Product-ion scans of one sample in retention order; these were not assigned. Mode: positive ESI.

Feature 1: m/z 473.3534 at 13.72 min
mz,intensity
155.9426,1
170.1076,2
170.9988,2
172.1144,100
173.1194,19
174.1119,5
175.1152,3
191.1375,2
209.0412,2
210.0802,1
227.1245,2
249.0691,1
250.1860,2
251.0477,3
252.0588,2
268.0217,2
285.0231,2
286.0344,10
288.0312,3
292.2339,2
300.0533,4
301.0725,2
318.0190,2
318.2447,2
320.0249,2
356.2538,2
364.1205,2
365.1784,2
365.2601,1
385.2919,2
395.1539,1
465.9408,2
467.3886,2
471.1083,5
471.2896,4
471.3611,12

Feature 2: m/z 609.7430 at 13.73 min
mz,intensity
157.1306,6
269.1418,5
271.1600,5
313.0450,5
319.2584,5
336.2451,6
353.1035,5
416.1323,5
437.1883,7
605.3912,5
606.4391,5
607.3135,5
607.3474,5
607.4427,10
607.5148,9
609.7399,100

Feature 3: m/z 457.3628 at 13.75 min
mz,intensity
165.0935,31
189.0219,27
320.2493,30
320.3486,26
321.2716,27
323.2667,26
325.1521,29
331.1277,25
379.1537,23
455.2745,48
455.3474,100

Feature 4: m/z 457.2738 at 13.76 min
mz,intensity
159.0972,3
188.1986,3
200.1950,3
256.2654,3
320.2534,3
320.2819,3
321.2842,4
455.3505,13
457.2791,100

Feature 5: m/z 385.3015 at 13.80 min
mz,intensity
146.9472,42
147.9493,39
148.9422,54
169.0145,44
172.1154,100
174.1146,36
199.0425,29
201.9402,82
202.9297,35
207.0016,38
208.0752,36
211.9433,54
239.1243,40
256.1768,30
278.1999,32
283.0958,36
289.2715,39
294.3097,52
295.2774,30
295.3129,71
318.2550,44
318.2871,89
320.2577,45
326.1641,35
343.2242,36
351.8217,34
369.3363,34
383.3217,43
383.3564,81

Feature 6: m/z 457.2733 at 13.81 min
mz,intensity
159.9798,29
163.0274,29
165.0132,29
167.0976,29
168.1035,31
184.9729,27
199.0948,29
217.0847,34
232.0946,30
279.1372,28
283.2571,29
284.3160,24
287.1831,24
292.9667,29
313.1614,68
316.1321,25
319.2522,30
321.2563,36
355.1926,29
369.2151,54
374.2464,34
383.1516,34
385.2532,28
412.4145,31
455.1821,24
455.3352,100

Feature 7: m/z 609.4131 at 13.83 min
mz,intensity
157.0990,4
175.1392,3
182.1253,3
186.1197,3
191.1412,3
213.1023,3
273.9525,4
292.1003,4
313.2278,7
316.2339,3
318.2531,3
322.2240,3
344.9718,4
390.9496,3
409.2493,3
445.3083,3
481.0497,3
496.8413,4
541.2625,3
589.7877,4
605.4399,4
606.4291,14
606.4904,9
607.1787,3
607.3232,5
607.4306,9
609.4045,100

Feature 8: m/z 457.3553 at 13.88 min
mz,intensity
148.1058,1
148.9868,2
150.0910,1
151.1223,1
156.1414,1
182.1483,1
190.1291,2
228.2547,1
254.0068,1
283.2742,1
320.2535,4
323.1273,1
327.0264,1
329.0931,1
329.1300,1
331.1292,1
342.2340,1
347.1554,1
383.2924,1
439.3149,1
455.3287,3
455.3695,2
457.3490,100

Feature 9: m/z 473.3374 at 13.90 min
mz,intensity
150.0803,2
170.0990,4
172.1162,100
172.1621,3
173.1216,20
174.1136,4
177.0976,2
181.0868,2
196.0028,2
210.9907,2
286.0319,4
301.0592,2
301.1314,2
302.0860,2
336.2711,3
349.1893,3
369.2492,3
453.2548,2
464.4818,2
471.1063,3
471.2986,2
471.3578,8
471.3999,5

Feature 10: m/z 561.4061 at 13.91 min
mz,intensity
149.0050,20
183.0486,26
197.9698,24
216.9333,29
276.1720,21
283.1949,31
285.1844,25
301.9470,22
302.2383,25
329.2454,24
337.0995,20
343.2195,24
359.2269,31
386.2221,24
425.1256,21
429.7876,28
437.2046,23
438.2125,21
440.8723,31
441.7863,24
513.8253,20
559.4088,100

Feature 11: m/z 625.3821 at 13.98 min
mz,intensity
215.0863,71
287.1482,76
622.7270,69
623.4010,100

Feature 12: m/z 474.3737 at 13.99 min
mz,intensity
172.1151,100
173.1168,28
174.1111,17
232.0871,4
270.0248,4
288.0316,4
302.0458,5
307.1092,4
472.3643,9

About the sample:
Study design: Pseudomonas psychrophila JB418 was grown on 10% cheese curd agar and extracted with acetonitrile for LC-MS/MS. Individual biological replicates, a pooled replicate, medium controls and solvent blanks were analysed.
Run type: medium control
Extract: acetonitrile
Medium: 10% cheese curd agar
Method: Bruker compact qTOF, 90% methanol
Data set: 20200311 Pseudomonas psychrophila sp JB418 MS2
